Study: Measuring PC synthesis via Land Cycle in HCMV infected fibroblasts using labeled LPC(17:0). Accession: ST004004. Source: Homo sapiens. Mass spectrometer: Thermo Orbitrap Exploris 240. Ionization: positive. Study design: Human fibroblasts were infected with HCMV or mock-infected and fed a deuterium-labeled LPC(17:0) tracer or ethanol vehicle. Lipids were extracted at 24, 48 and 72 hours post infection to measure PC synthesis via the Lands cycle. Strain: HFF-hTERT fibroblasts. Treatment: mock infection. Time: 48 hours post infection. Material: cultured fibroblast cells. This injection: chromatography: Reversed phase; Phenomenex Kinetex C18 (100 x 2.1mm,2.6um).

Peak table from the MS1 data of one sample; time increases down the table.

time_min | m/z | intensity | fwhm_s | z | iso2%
0.59 | 513.8426 | 8.1e4 | 3 | - | -
1.32 | 513.8427 | 1.6e5 | 3 | - | -
1.32 | 350.9826 | 5.2e4 | 3 | - | -
1.42 | 718.4672 | 8.6e4 | 3 | - | -
1.42 | 660.5074 | 6.7e4 | 3 | - | -
1.42 | 602.5492 | 5.7e4 | 3 | - | -
1.42 | 426.6768 | 5.1e4 | 4 | - | -
1.42 | 544.5909 | 4.9e4 | 3 | - | -
1.44 | 256.8207 | 1.6e5 | 31 | - | -
1.44 | 1068.2137 | 6.4e4 | 4 | - | -
1.44 | 716.4699 | 6.3e4 | 3 | - | -
1.44 | 600.5527 | 5.5e4 | 4 | - | -
1.44 | 366.7211 | 4.8e4 | 3 | - | -
1.45 | 428.6996 | 1.3e5 | 16 | - | -
1.45 | 752.7102 | 1.3e5 | 13 | - | -
1.45 | 778.5228 | 9.7e4 | 21 | - | -
1.45 | 780.9636 | 9.0e4 | 15 | - | -
1.45 | 376.7322 | 7.9e4 | 32 | - | -
1.45 | 658.5110 | 6.1e4 | 4 | - | -
1.45 | 612.5606 | 5.6e4 | 22 | - | -
1.45 | 676.5540 | 4.9e4 | 6 | - | -
1.46 | 778.4487 | 3.4e5 | 23 | - | -
1.46 | 548.6108 | 2.9e5 | 29 | - | -
1.46 | 769.5734 | 2.8e5 | 16 | - | -
1.46 | 765.5793 | 2.8e5 | 16 | - | -
1.46 | 430.6966 | 2.6e5 | 30 | - | -
1.46 | 604.5725 | 2.0e5 | 26 | - | -
1.46 | 763.5822 | 1.6e5 | 15 | - | -
1.46 | 254.8237 | 1.5e5 | 28 | - | -
1.46 | 486.6583 | 9.9e4 | 12 | - | -
1.46 | 753.6716 | 8.1e4 | 18 | - | -
1.46 | 756.7045 | 7.5e4 | 11 | - | -
1.46 | 1483.9381 | 7.2e4 | 24 | - | -
1.46 | 1277.3708 | 7.0e4 | 13 | - | -
1.46 | 1274.3387 | 6.7e4 | 18 | - | -
1.46 | 1269.3829 | 5.7e4 | 15 | - | -
1.46 | 946.9259 | 5.0e4 | 8 | - | -
1.46 | 316.7766 | 4.9e4 | 6 | - | -
1.47 | 838.4043 | 2.4e5 | 21 | 1 | -
1.47 | 664.5286 | 2.4e5 | 25 | - | -
